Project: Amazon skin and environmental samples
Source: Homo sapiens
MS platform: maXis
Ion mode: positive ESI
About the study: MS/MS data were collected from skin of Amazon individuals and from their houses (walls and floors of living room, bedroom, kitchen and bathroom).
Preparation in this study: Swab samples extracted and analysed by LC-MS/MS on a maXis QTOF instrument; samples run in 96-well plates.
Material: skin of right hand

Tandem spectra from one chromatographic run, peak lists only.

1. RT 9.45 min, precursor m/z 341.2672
(126.9673,130)  (202.9968,149)  (216.9227,128)  (221.0945,140)  (252.8741,137)  (273.1892,147)  (339.1875,137)  (339.2827,168)  (339.3308,130)  (341.2660,1000)

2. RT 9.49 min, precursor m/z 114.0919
(96.0797,115)  (114.0921,1000)

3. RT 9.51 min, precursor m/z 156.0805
(99.0922,34)  (101.0691,125)  (108.9537,42)  (109.0388,125)  (138.9790,110)  (151.0078,12)  (156.0804,1000)

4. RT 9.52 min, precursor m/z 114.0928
(113.0671,110)  (113.0730,99)  (113.0809,178)  (113.1054,123)  (114.0588,92)  (114.0923,1000)  (114.1119,147)

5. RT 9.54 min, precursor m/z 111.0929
(88.9845,23)  (89.0014,106)  (89.0295,54)  (96.0701,68)  (100.0147,91)  (109.0202,112)  (111.0924,1000)

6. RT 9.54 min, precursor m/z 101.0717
(75.5514,34)  (101.0710,1000)

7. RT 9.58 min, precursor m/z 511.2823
(142.9383,1000)  (268.1130,107)  (270.3122,133)  (282.1371,106)  (283.1495,118)  (284.2981,91)  (469.3896,91)  (490.8094,120)  (508.5623,173)  (511.2828,175)

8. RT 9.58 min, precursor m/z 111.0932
(88.0045,77)  (93.0429,90)  (95.0576,73)  (111.0926,1000)

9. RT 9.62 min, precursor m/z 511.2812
(142.9404,1000)  (186.1219,319)  (254.0959,319)  (265.1400,244)  (267.1597,335)  (273.1848,228)  (470.4004,251)  (508.5529,303)  (509.5439,407)  (511.2791,642)

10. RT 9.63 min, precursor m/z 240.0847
(87.0429,169)  (158.0793,182)  (171.0954,158)  (172.0978,1000)  (173.0960,166)  (186.2250,223)  (191.9960,156)  (198.1068,147)  (214.0977,145)  (240.0848,499)

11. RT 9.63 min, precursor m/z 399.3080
(161.9936,119)  (172.1016,218)  (194.0758,108)  (216.9257,110)  (243.0791,104)  (254.1006,272)  (286.1242,106)  (317.1787,121)  (357.0685,106)  (399.3080,1000)

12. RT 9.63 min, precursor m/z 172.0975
(83.9020,589)  (85.0788,339)  (87.0407,298)  (101.1090,268)  (111.0952,393)  (112.0855,369)  (130.0616,303)  (131.0816,298)  (131.1157,286)  (172.0997,1000)

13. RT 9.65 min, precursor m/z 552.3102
(117.9600,100)  (142.9379,574)  (144.9286,132)  (298.3460,173)  (511.2827,313)  (512.2890,187)  (549.6414,90)  (550.5623,131)  (550.6278,1000)  (550.7699,93)

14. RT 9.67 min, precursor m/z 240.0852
(87.0466,178)  (128.1416,192)  (150.0516,172)  (158.0455,189)  (158.0811,303)  (172.0986,1000)  (184.2110,212)  (198.1012,165)  (201.0980,199)  (240.0839,916)

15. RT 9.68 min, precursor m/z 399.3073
(163.0022,65)  (163.1495,57)  (167.0474,65)  (190.9012,61)  (207.0075,69)  (329.1469,62)  (333.1770,68)  (363.2067,58)  (379.2473,64)  (399.3070,1000)

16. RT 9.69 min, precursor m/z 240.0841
(100.9771,206)  (155.0581,199)  (158.0803,423)  (172.0980,1000)  (173.0991,444)  (180.0706,266)  (186.2195,231)  (208.0986,241)  (223.1092,206)  (240.0858,972)

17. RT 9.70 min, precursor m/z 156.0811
(83.0501,132)  (113.0609,100)  (115.9626,128)  (135.0441,54)  (156.0795,1000)

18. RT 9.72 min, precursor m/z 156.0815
(98.0678,126)  (113.0694,107)  (114.0949,124)  (137.1058,94)  (156.0820,1000)

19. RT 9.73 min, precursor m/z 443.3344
(151.1226,109)  (166.0981,116)  (202.1118,124)  (214.1065,122)  (228.8952,110)  (360.1972,110)  (389.3447,105)  (400.2069,105)  (441.2261,103)  (443.3338,1000)

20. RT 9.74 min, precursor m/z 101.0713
(101.0721,1000)

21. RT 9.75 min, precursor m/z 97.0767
(97.0232,203)  (97.0771,1000)

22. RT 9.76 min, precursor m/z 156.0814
(97.0762,122)  (109.0762,108)  (113.9845,112)  (114.0907,80)  (137.0732,78)  (139.0892,161)  (156.0820,1000)

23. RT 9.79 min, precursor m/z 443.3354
(131.1202,120)  (152.0771,101)  (240.1465,113)  (275.0488,131)  (296.1678,103)  (374.2346,141)  (425.2850,105)  (441.1831,112)  (441.2824,105)  (443.3337,1000)

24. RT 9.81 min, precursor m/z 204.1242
(130.0876,145)  (135.0049,168)  (138.1062,134)  (144.1041,358)  (162.0897,136)  (162.1278,128)  (162.9109,136)  (162.9591,119)  (163.1114,162)  (204.1212,1000)

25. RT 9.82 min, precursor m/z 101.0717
(100.0742,260)  (101.0729,1000)  (101.1090,270)  (101.2310,158)  (101.2891,74)

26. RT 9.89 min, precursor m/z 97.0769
(97.0767,1000)  (97.1428,59)

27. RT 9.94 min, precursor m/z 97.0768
(96.0799,129)  (97.0445,137)  (97.0773,1000)  (97.1390,49)

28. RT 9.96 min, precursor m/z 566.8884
(158.9683,194)  (226.9504,327)  (294.9410,199)  (298.3395,140)  (312.3300,119)  (362.9266,169)  (430.9183,250)  (431.9147,136)  (564.5112,267)  (564.6066,1000)

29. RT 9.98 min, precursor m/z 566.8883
(115.9649,161)  (177.1287,137)  (255.2352,150)  (258.9774,159)  (262.1641,137)  (298.3546,290)  (312.3249,203)  (389.2588,159)  (504.7006,195)  (564.6038,1000)

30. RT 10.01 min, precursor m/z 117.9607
(76.9314,263)  (96.9880,111)  (98.9606,415)  (99.9470,374)  (107.0283,304)  (110.0104,439)  (113.9611,234)  (117.9602,1000)
